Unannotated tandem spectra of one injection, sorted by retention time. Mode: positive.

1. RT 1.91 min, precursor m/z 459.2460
70.030 26, 129.076 89, 136.050 133, 155.058 51, 197.070 59, 197.109 375, 198.111 45, 233.112 37, 240.119 28, 245.099 25, 261.109 999, 262.112 134, 373.167 63, 421.189 23

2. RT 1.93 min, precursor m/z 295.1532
70.030 26, 86.064 24, 91.023 239, 107.021 22, 110.042 23, 118.037 32, 119.021 257, 120.054 36, 136.050 999, 137.053 69, 175.065 46, 231.096 99

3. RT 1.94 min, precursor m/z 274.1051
118.037 279, 119.041 33, 120.053 61, 130.039 999, 131.042 76, 132.055 152, 142.041 49, 143.048 71, 144.056 191, 146.036 589, 147.039 78, 157.052 76, 158.037 62, 158.060 138, 170.038 110, 175.066 32, 188.050 168, 189.054 34

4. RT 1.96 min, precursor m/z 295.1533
84.047 21, 86.064 25, 91.023 230, 92.027 24, 119.022 219, 120.053 40, 136.050 999, 137.053 71, 175.066 23, 231.097 86

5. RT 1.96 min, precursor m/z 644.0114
115.059 442, 127.060 267, 129.076 573, 155.058 640, 171.055 483, 171.091 309, 183.130 340, 189.067 549, 211.128 208, 244.111 243, 285.144 537, 286.128 999, 320.116 255, 343.153 317, 459.237 266, 474.199 694, 642.314 447, 644.010 436

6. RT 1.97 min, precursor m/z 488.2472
70.030 217, 120.053 399, 129.076 201, 136.050 790, 147.052 273, 155.056 115, 158.073 428, 188.050 133, 214.069 187, 217.116 361, 227.122 196, 231.095 403, 244.113 999, 245.114 372, 261.109 404, 295.153 259, 341.171 640, 342.175 182

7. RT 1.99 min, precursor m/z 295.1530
86.064 20, 91.023 205, 100.045 28, 119.022 199, 120.053 40, 136.050 999, 137.053 100, 231.097 59

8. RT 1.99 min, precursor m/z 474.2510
70.030 225, 102.025 218, 127.060 327, 129.075 606, 141.077 442, 155.058 401, 166.063 338, 187.088 710, 197.109 292, 201.104 942, 212.074 573, 229.101 999, 230.104 218, 244.077 218, 244.114 230, 246.130 275, 294.133 296, 344.135 308

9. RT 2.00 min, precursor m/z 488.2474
70.030 294, 120.053 493, 127.060 113, 129.076 290, 136.050 689, 147.052 318, 155.058 156, 158.073 141, 197.109 104, 217.116 475, 227.123 173, 231.096 118, 244.113 999, 245.113 372, 261.109 358, 295.154 241, 341.172 586, 342.175 189

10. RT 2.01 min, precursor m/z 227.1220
86.028 599, 86.064 141, 114.027 308, 114.063 314, 125.044 966, 136.085 353, 137.082 677, 143.049 246, 149.084 344, 153.078 260, 153.115 138, 158.073 336, 163.100 268, 170.046 307, 181.076 438, 191.098 192, 199.125 311, 227.122 999

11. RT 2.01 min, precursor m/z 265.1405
72.046 331, 91.023 75, 103.024 89, 118.036 31, 120.053 999, 121.057 87, 130.040 35, 130.975 106, 131.022 42, 133.037 82, 136.050 36, 146.072 241, 148.988 65, 149.034 31, 157.053 33, 166.063 133, 175.064 43, 192.081 53

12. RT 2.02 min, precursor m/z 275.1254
98.030 41, 110.042 54, 118.037 414, 120.053 47, 130.039 353, 131.043 39, 132.055 315, 142.040 66, 143.047 137, 144.056 373, 145.058 39, 146.036 999, 147.038 81, 157.053 61, 158.038 50, 158.060 196, 170.038 160, 188.050 400

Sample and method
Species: Staphylococcus sp.
Acquired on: impact HD
Run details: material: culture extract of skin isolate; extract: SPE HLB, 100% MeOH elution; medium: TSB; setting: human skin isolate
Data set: Human Skin Microbiome Isolates
